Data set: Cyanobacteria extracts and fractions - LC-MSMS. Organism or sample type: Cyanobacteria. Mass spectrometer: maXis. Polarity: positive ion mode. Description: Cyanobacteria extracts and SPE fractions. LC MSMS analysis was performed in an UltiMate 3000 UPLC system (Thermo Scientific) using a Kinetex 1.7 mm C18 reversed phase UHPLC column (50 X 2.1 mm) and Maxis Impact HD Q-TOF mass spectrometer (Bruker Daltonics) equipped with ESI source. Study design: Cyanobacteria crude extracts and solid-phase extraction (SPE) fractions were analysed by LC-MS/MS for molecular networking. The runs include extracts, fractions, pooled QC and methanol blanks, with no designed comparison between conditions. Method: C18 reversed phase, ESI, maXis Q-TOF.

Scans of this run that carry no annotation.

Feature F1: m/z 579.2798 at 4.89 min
579.2787   12.8
561.2672   2.0
355.2652   3.3
354.2592   22.8
353.2574   100.0
341.0387   4.5
248.9899   8.1
230.9782   10.1

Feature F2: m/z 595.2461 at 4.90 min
595.2454   100.0
577.2247   2.8
535.2253   3.6
387.2335   7.4
375.0228   7.3
369.2298   5.2
357.0072   5.8
349.2167   3.5
339.2813   4.4
331.2034   13.9
313.1954   7.6
300.9771   27.0
295.1819   6.1
282.9681   21.1
264.9555   13.5
246.9411   4.9
242.9693   2.6
200.9926   6.1
182.9773   3.9
160.9890   2.5
154.9886   2.7
124.9633   2.6

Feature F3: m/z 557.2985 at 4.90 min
331.2762   3.9
315.2711   3.7
314.2660   24.7
313.2633   100.0
275.2460   3.1
257.2343   8.5
240.2245   13.9
239.2213   62.3
221.2100   3.5
190.9819   4.0
151.1246   2.1
137.1071   3.6
123.0898   4.4
109.0742   9.0
109.0023   2.5
97.0727   5.9
95.0561   9.9
85.0708   6.3
83.0560   4.8
81.0385   5.6
71.0535   4.9

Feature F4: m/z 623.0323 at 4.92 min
623.0320   100.0
558.0153   28.5
541.0071   9.8
540.0035   88.4
477.9854   32.9
475.9897   18.6
457.9789   4.9
455.9817   15.5
415.9674   11.3
413.9706   14.1
395.9606   4.0
393.9637   22.4
373.9554   4.0
353.9458   5.0
351.9518   6.8
331.9445   7.0
291.9270   3.4
290.9152   4.0
289.9315   5.3
125.9669   4.4

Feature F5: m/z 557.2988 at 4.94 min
465.2494   9.7
313.2621   16.7
257.2340   5.3
240.2242   10.4
239.2222   55.0
210.9885   4.7
208.9943   39.1
192.9807   4.7
191.9849   9.7
190.9822   100.0
137.1100   5.0
134.9866   12.4
127.0150   27.9
124.9649   4.9
110.0077   14.8
109.0735   4.8
109.0013   60.7
99.0158   8.8
95.0575   9.5
85.0714   5.0
83.0570   4.7
81.0030   5.4

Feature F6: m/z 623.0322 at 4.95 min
623.0324   100.0
558.0167   22.2
541.0082   6.6
540.0044   73.0
477.9854   28.4
475.9905   16.5
457.9796   4.6
455.9830   13.6
415.9667   10.5
413.9712   11.0
395.9600   3.5
393.9644   17.0
351.9517   7.3
331.9437   8.1
289.9309   5.7

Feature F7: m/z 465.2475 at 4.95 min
460.1977   17.7
458.1599   19.6
440.1486   20.9
439.1822   9.5
438.1822   18.0
437.1827   72.6
435.1442   23.0
424.1728   6.7
420.1780   22.9
419.1712   100.0
417.1370   9.4
401.1630   18.9
399.1195   7.3
397.1039   6.6
384.1494   6.5
383.1472   28.1
365.1339   16.5
276.9983   6.1
190.9833   19.6
134.9871   11.1
110.0096   17.3
109.0018   26.5

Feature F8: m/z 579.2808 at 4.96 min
579.2781   61.8
549.1390   13.9
533.1204   7.7
532.1293   9.0
531.1190   21.5
513.1097   7.8
487.2401   10.3
481.3113   8.3
407.2745   13.1
353.2526   19.8
341.0427   12.5
323.0286   7.6
279.2166   13.3
263.2258   10.0
248.9894   32.8
230.9774   100.0
212.9661   14.9
207.0444   13.2
167.0098   8.0
148.9987   35.7
146.9489   9.9
115.0100   61.2

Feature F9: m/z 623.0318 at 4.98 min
623.0320   100.0
558.0166   27.3
541.0067   8.1
540.0049   80.7
477.9852   29.3
475.9897   18.5
457.9812   4.5
455.9819   15.9
415.9669   9.8
413.9706   10.7
393.9639   18.3
351.9509   6.2
331.9448   9.1
289.9321   4.9

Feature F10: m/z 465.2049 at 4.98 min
460.2027   12.8
460.1596   4.7
458.1622   11.4
442.1906   6.7
441.1461   4.6
440.1498   10.7
439.1792   6.2
438.1878   19.6
437.1819   89.3
436.1519   5.5
435.1454   23.5
421.1738   9.7
420.1767   25.6
419.1729   100.0
417.1341   7.8
402.1638   6.5
401.1620   28.5
397.1050   9.7
384.1512   6.5
383.1484   23.6
366.1381   6.4
365.1378   27.5

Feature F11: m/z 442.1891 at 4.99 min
437.1826   27.3
425.2538   3.0
424.2399   14.2
420.1773   4.4
419.1717   26.6
412.1851   3.3
405.1715   3.3
403.1706   4.4
402.1794   4.6
401.1619   8.3
383.1506   9.2
373.1551   3.7
372.1613   4.6
371.1543   18.0
365.1383   10.4
360.2763   3.9
225.1864   4.1
224.1945   2.8
179.9943   5.7
178.9961   4.3
177.9941   100.0
159.9821   28.2

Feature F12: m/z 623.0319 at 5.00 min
623.0325   100.0
558.0157   27.9
541.0064   10.7
540.0042   92.3
478.9860   4.7
477.9854   33.2
475.9888   16.8
457.9774   5.0
455.9832   16.3
415.9662   12.9
413.9706   12.5
393.9627   20.7
353.9461   4.2
351.9505   5.9
331.9442   9.7
329.9487   4.6
291.9274   4.0
290.9182   4.0
289.9307   7.6
287.9354   4.6

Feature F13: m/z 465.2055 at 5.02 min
461.2058   6.7
460.1978   5.6
446.2216   5.4
442.1931   6.3
438.1832   8.7
437.1816   63.5
436.1472   5.0
435.1443   31.9
421.1746   7.4
420.1716   20.0
419.1731   100.0
417.1322   9.1
402.1643   8.8
401.1596   34.5
397.1070   6.5
395.0888   5.2
384.1495   8.0
383.1502   27.2
381.1119   13.0
379.0902   7.7
366.1440   5.1
365.1397   14.8

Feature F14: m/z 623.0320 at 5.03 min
623.0320   100.0
581.2665   4.6
558.0148   25.1
541.0052   8.6
540.0039   79.4
477.9850   27.9
475.9896   16.1
457.9780   5.6
455.9826   13.2
415.9658   10.0
413.9696   10.5
393.9633   14.5
351.9509   5.6
331.9441   7.0
289.9326   4.4

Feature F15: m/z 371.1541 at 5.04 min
371.1552   100.0
329.1906   1.8
271.9215   2.1
270.9576   2.1
247.9139   1.7
170.9923   4.6
91.0252   5.3

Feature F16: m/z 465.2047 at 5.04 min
461.1970   6.2
442.1901   7.7
440.1493   7.5
439.1877   7.2
438.1874   12.6
437.1816   63.8
436.1492   13.7
435.1456   40.6
421.1786   10.4
420.1758   21.6
419.1720   100.0
417.1374   9.7
402.1674   12.6
401.1591   37.7
399.1270   8.1
397.1044   20.2
385.2831   6.0
384.1532   8.0
383.1501   30.5
381.1899   13.9
365.1364   19.6
91.0260   8.3

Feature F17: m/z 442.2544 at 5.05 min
442.2497   3.7
438.2261   3.3
437.1791   17.7
424.2455   13.4
421.2077   3.8
420.1957   7.3
419.3398   2.9
419.1712   33.7
402.1878   10.8
401.1568   12.0
383.1524   8.8
372.1586   4.8
371.1545   8.6
365.1378   4.0
178.9965   6.8
177.9938   100.0
159.9823   20.3
158.0060   2.7
157.0130   3.5
156.0099   6.1
139.9972   4.5
137.9980   8.4

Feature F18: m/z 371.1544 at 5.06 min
371.1538   100.0
353.9464   2.0
352.9306   1.8
331.9454   1.7
309.9443   2.3
297.9826   2.0
247.9149   2.2
170.9930   1.9
145.0868   1.8
92.0291   2.2
91.0258   3.9

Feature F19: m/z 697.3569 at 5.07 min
389.1671   3.5
373.1534   7.5
372.1577   20.1
371.1555   100.0
351.1832   2.5

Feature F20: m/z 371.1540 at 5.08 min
371.1536   100.0
351.9559   2.4
313.9296   3.2
311.9437   2.3
309.9838   2.2
295.1723   2.3
247.9148   5.0
170.9907   3.0
91.0254   4.8
58.9288   2.3

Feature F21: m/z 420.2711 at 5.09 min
402.2639   4.5
401.1545   4.8
383.1599   2.5
383.0940   2.1
158.0053   3.1
157.0134   5.1
156.0112   100.0
139.9964   2.2
137.9982   38.5
136.8985   3.0
123.0886   2.2

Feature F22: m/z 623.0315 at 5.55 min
623.0325   100.0
559.0158   4.1
558.0156   28.0
541.0062   9.9
540.0039   84.3
477.9851   33.8
475.9899   19.2
457.9785   5.9
455.9826   16.7
415.9669   11.2
413.9702   13.2
395.9583   4.0
393.9633   20.2
353.9478   4.5
351.9507   7.1
333.9399   4.5
331.9437   9.9
329.9488   4.1
289.9303   6.6
269.9216   5.3

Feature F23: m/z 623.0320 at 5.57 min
623.0320   100.0
559.0186   3.8
558.0145   26.2
541.0072   8.5
540.0042   81.1
478.9854   4.2
477.9855   27.1
475.9901   17.3
457.9816   3.9
455.9814   17.1
415.9655   10.2
413.9713   10.7
393.9627   18.1
353.9465   4.3
351.9510   5.8
331.9443   8.8
291.9253   3.6
289.9316   4.3
269.9243   3.8

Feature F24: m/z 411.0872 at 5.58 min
411.0865   100.0
355.1799   3.8
301.0543   3.6
206.9196   4.0
172.9187   3.9

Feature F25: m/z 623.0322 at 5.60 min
623.0310   100.0
559.0197   3.6
558.0145   26.0
541.0062   8.5
540.0034   83.3
477.9850   33.6
475.9900   19.5
457.9783   4.9
455.9819   17.6
415.9656   11.4
413.9693   12.8
395.9615   3.8
393.9637   15.5
353.9473   3.6
351.9499   7.6
331.9441   9.3
291.9264   3.8
289.9318   5.2
287.9348   4.0

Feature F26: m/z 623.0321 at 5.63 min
623.0318   100.0
559.0156   3.6
558.0153   31.2
541.0061   10.6
540.0039   90.8
478.9858   3.6
477.9852   34.5
475.9892   21.4
457.9793   5.4
455.9822   17.0
415.9659   11.7
413.9700   12.6
395.9594   3.9
393.9625   17.7
351.9526   8.1
331.9439   10.5
289.9305   6.4
287.9364   4.1
269.9238   4.3

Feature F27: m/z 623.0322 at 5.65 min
623.0312   100.0
558.0146   24.4
541.0084   9.3
540.0043   79.3
477.9852   28.9
475.9887   19.5
457.9771   4.9
455.9826   16.3
415.9653   11.2
413.9718   11.5
393.9628   17.7
353.9456   3.5
351.9521   6.9
331.9432   9.7
290.9164   3.8
289.9301   5.6
269.9228   4.4

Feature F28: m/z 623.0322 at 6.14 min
623.0320   100.0
558.0143   27.8
541.0066   10.3
540.0039   86.3
477.9861   32.6
475.9899   17.7
457.9779   4.7
455.9818   16.0
415.9659   10.3
413.9694   10.5
393.9639   17.7
353.9444   3.6
351.9521   7.7
331.9441   10.1
289.9311   6.2

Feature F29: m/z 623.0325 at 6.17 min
623.0319   100.0
558.0147   28.8
541.0053   9.7
540.0038   84.2
478.9869   3.9
477.9855   32.9
475.9890   19.0
457.9794   5.9
455.9828   17.3
415.9665   10.6
413.9713   12.3
395.9580   3.7
393.9641   20.9
353.9471   4.0
351.9515   8.2
331.9447   10.1
291.9278   3.8
289.9313   5.9
269.9218   3.8

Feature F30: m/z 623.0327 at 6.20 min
623.0309   100.0
558.0153   28.0
541.0061   9.2
540.0034   84.8
478.9869   4.3
477.9852   32.2
475.9897   18.7
457.9779   5.3
455.9823   18.0
415.9646   10.1
413.9709   12.2
393.9643   19.1
353.9485   3.9
351.9503   8.3
331.9443   10.8
291.9271   3.7
289.9305   6.4
269.9231   3.9
125.9664   3.8

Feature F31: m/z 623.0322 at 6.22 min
623.0319   100.0
559.0174   3.9
558.0157   27.4
541.0075   9.0
540.0035   80.0
477.9852   28.7
475.9913   17.0
457.9785   4.3
455.9830   16.0
415.9649   12.1
413.9700   10.4
395.9609   3.8
393.9646   16.7
353.9477   4.1
351.9506   6.3
331.9443   8.1
291.9277   3.9
289.9302   5.4
287.9352   3.8
269.9235   3.9

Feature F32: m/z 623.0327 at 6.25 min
623.0317   100.0
558.0158   24.6
541.0078   9.2
540.0041   83.7
477.9851   28.0
475.9890   19.9
457.9771   4.2
455.9821   14.1
415.9660   9.9
413.9701   11.0
393.9636   17.2
351.9500   7.8
331.9431   9.3
289.9306   5.9
287.9368   3.6
269.9232   3.7

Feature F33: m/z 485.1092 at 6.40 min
485.1084   100.0
188.8968   1.5

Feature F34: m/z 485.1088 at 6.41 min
485.1084   100.0
387.0488   0.5
301.0449   0.7
227.0197   0.6
223.0455   0.6
210.8943   0.6
128.9302   0.6
97.0005   0.5

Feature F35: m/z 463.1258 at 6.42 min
356.0633   6.2
355.0600   9.2
301.0493   11.5
300.0499   33.0
299.0498   100.0
297.0699   5.0
286.9988   4.8
284.9974   13.4
283.0202   10.1
282.0396   10.7
281.0380   33.9
266.9847   7.7
227.0235   11.9
226.0276   19.9
225.0268   85.4
224.0481   13.1
223.0474   59.4
208.9943   3.7
208.0142   5.7
207.0150   20.3
167.0339   5.9
149.0209   7.3

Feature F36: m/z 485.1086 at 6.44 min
485.1075   100.0
332.2103   0.6
301.0431   0.7
289.1218   0.6
286.8400   0.6
90.9469   0.6

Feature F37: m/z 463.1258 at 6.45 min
356.0667   4.3
355.0597   13.0
301.0452   13.3
300.0514   33.8
299.0500   100.0
297.0718   5.1
285.9978   4.6
284.9959   11.9
283.0226   10.2
282.0389   11.9
281.0374   39.9
266.9839   9.0
265.0036   5.7
227.0143   6.8
226.0269   21.4
225.0259   94.3
224.0476   14.8
223.0469   62.4
208.0150   5.1
207.0142   20.3
167.0346   6.6
149.0221   9.0

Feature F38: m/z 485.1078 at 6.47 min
485.1075   100.0
355.1823   5.1
232.8987   4.7
220.9268   3.9

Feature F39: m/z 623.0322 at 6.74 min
623.0319   100.0
558.0147   24.2
541.0081   8.4
540.0037   78.2
477.9853   27.3
475.9886   18.7
457.9789   5.4
455.9821   12.9
415.9649   10.1
413.9711   10.4
393.9631   14.9
353.9470   3.9
351.9511   6.4
331.9443   8.7
290.9157   3.5
289.9302   6.4
269.9223   4.2

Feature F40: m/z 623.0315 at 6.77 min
623.0320   100.0
558.0150   26.8
541.0070   7.4
540.0043   79.2
478.9838   3.6
477.9854   28.0
475.9897   17.2
457.9792   4.8
455.9819   16.7
415.9660   10.4
413.9714   10.3
393.9641   16.9
351.9499   6.2
331.9442   10.2
291.9263   4.0
290.9152   3.7
289.9319   4.5

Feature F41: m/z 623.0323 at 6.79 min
623.0316   100.0
558.0155   29.6
541.0074   9.7
540.0037   88.3
477.9843   31.3
475.9904   18.0
457.9779   3.9
455.9834   16.8
415.9659   11.9
413.9703   11.5
393.9637   17.7
353.9469   4.7
351.9497   6.1
331.9439   8.9
290.9160   4.6
289.9320   4.8

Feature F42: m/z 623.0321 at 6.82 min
623.0319   100.0
558.0153   25.5
541.0067   9.6
540.0041   80.8
478.9843   4.4
477.9856   31.1
475.9893   17.4
457.9796   6.0
455.9831   16.7
415.9673   12.0
413.9709   11.6
393.9641   19.0
373.9557   3.8
351.9519   6.6
331.9435   10.4
290.9171   4.5
289.9322   5.8

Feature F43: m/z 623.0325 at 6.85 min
623.0321   100.0
558.0157   27.0
541.0084   8.3
540.0041   84.5
477.9852   33.0
475.9899   17.7
457.9788   4.7
455.9830   17.4
415.9658   11.9
413.9708   10.2
393.9638   16.9
373.9577   3.6
351.9512   7.4
333.9384   3.5
331.9438   8.8
289.9298   6.1
287.9335   3.5
269.9233   3.6

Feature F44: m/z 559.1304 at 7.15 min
559.1292   100.0
356.0622   0.8
299.0638   0.8
200.9355   0.7
158.9418   1.0
64.9428   0.8

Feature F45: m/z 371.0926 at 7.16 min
369.4153   6.9
357.0597   6.6
355.0576   5.9
300.0503   7.6
299.0503   54.4
286.9968   16.2
285.9972   19.3
284.9971   100.0
283.0211   12.5
281.0384   17.4
270.9612   7.5
268.9661   30.4
267.9880   9.7
266.9859   57.0
265.0071   7.6
250.9541   11.3
225.0277   8.2
169.0132   9.9
167.0354   7.1
149.0214   20.8
74.0161   6.8
73.0162   22.5

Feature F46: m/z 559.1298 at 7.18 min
559.1292   100.0
357.0577   0.7
356.0627   0.5
227.0237   0.5
225.0303   0.7

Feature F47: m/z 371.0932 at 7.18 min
355.0628   6.7
303.0057   9.0
301.0478   5.2
300.0505   8.6
299.0494   34.5
286.9946   15.5
285.9969   21.2
284.9969   100.0
284.0171   4.2
283.0185   14.1
281.0374   19.0
269.9612   8.0
268.9643   31.7
267.9845   10.9
266.9859   52.3
265.0065   4.4
250.9528   5.9
225.0274   4.7
167.0356   12.5
149.0219   5.0
91.0288   6.4
73.0155   25.0

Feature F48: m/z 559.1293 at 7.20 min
559.1296   100.0
377.1937   0.5
355.0588   0.6
224.0496   0.5

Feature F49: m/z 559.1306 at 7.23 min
559.1292   100.0
346.7827   1.3
226.9338   2.0
158.9472   2.0

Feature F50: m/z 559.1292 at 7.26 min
559.1327   100.0
301.2029   1.8
300.0538   2.0
286.9944   2.3
225.0443   2.1
216.9129   3.0
200.9348   2.1
184.8707   4.0
128.9277   2.2
90.9462   2.2
80.9188   2.6

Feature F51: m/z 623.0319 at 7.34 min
623.0316   100.0
559.0185   4.8
558.0151   27.3
541.0081   8.3
540.0038   87.8
477.9861   33.3
475.9881   17.9
457.9787   5.1
455.9823   17.7
415.9669   10.7
413.9697   10.7
393.9634   19.0
353.9457   4.4
351.9514   7.8
331.9431   8.8
289.9309   4.9

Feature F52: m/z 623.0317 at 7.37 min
623.0319   100.0
558.0152   29.3
541.0063   10.8
540.0037   85.0
477.9854   30.4
475.9901   16.2
457.9795   5.6
455.9821   15.1
415.9667   11.0
413.9723   11.7
395.9586   4.0
393.9633   16.9
353.9470   3.7
351.9497   6.6
331.9449   9.1
290.9146   3.7
289.9308   5.7
287.9352   3.8

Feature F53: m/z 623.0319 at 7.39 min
623.0319   100.0
558.0143   26.7
541.0055   10.2
540.0039   87.9
477.9857   33.8
475.9896   22.5
457.9776   6.4
455.9832   18.3
415.9649   11.8
413.9715   14.2
395.9558   3.6
393.9635   18.5
353.9460   4.4
351.9509   7.1
331.9436   8.6
291.9261   4.2
290.9160   4.3
289.9310   7.2

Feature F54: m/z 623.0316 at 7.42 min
623.0317   100.0
558.0147   27.3
541.0080   9.5
540.0037   83.3
477.9850   31.2
475.9894   17.8
457.9801   4.7
455.9824   14.6
415.9653   12.1
413.9701   11.1
395.9611   5.0
393.9639   18.9
353.9471   4.0
351.9514   6.9
333.9421   3.6
331.9432   9.9
290.9162   3.8
289.9303   5.2

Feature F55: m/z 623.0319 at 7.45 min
623.0308   100.0
558.0144   26.8
541.0046   8.8
540.0038   84.0
477.9850   34.0
475.9896   17.9
457.9786   4.4
455.9830   16.6
415.9659   10.9
413.9707   12.5
395.9585   3.7
393.9637   20.0
373.9556   3.6
353.9466   5.2
351.9521   7.1
331.9446   10.5
291.9262   3.7
290.9161   3.8
289.9311   6.4
269.9247   4.5

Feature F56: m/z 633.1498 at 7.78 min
633.1511   100.0
358.0603   2.5
329.2329   2.7
294.8562   2.3
284.8051   3.9
226.9339   3.1
184.9629   2.2
184.8710   6.7

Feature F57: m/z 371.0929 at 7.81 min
368.4113   9.1
355.0611   11.9
303.0081   8.3
301.0466   6.3
300.0490   10.6
299.0494   51.1
286.9945   11.3
285.9964   15.3
284.9960   100.0
283.0179   11.3
281.0379   10.2
269.9698   7.1
268.9655   22.3
267.9871   16.1
266.9869   52.8
225.0313   8.7
185.8711   7.3
184.8701   16.0
167.0379   15.8
149.0219   14.3
91.0275   8.7
73.0155   23.8

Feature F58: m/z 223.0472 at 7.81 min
214.9671   4.0
210.9942   10.1
209.9997   6.9
208.9936   98.1
208.0129   7.1
207.0153   100.0
196.9614   7.3
192.9861   11.2
191.9828   5.2
190.9823   83.3
169.0141   10.7
151.0012   5.6
149.0215   4.4
137.9396   7.3
118.9719   4.8
96.9091   7.2
73.0149   10.6

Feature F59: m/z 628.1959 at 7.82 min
625.0354   8.9
429.0814   9.2
372.0927   6.3
371.0924   23.8
359.0192   14.4
358.0586   5.6
357.0602   19.1
356.0602   36.7
355.0609   100.0
341.0104   6.7
300.0514   12.2
299.0515   39.0
297.0689   7.4
285.9970   10.8
284.9977   30.7
281.0383   18.0
266.9847   9.8
225.0263   20.9
224.0480   12.2
223.0473   39.0
207.0161   6.1
167.0357   6.6

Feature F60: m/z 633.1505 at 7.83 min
633.1502   100.0
357.0601   1.6
356.0650   0.9
355.0615   0.6
299.0494   0.5
223.0486   0.8
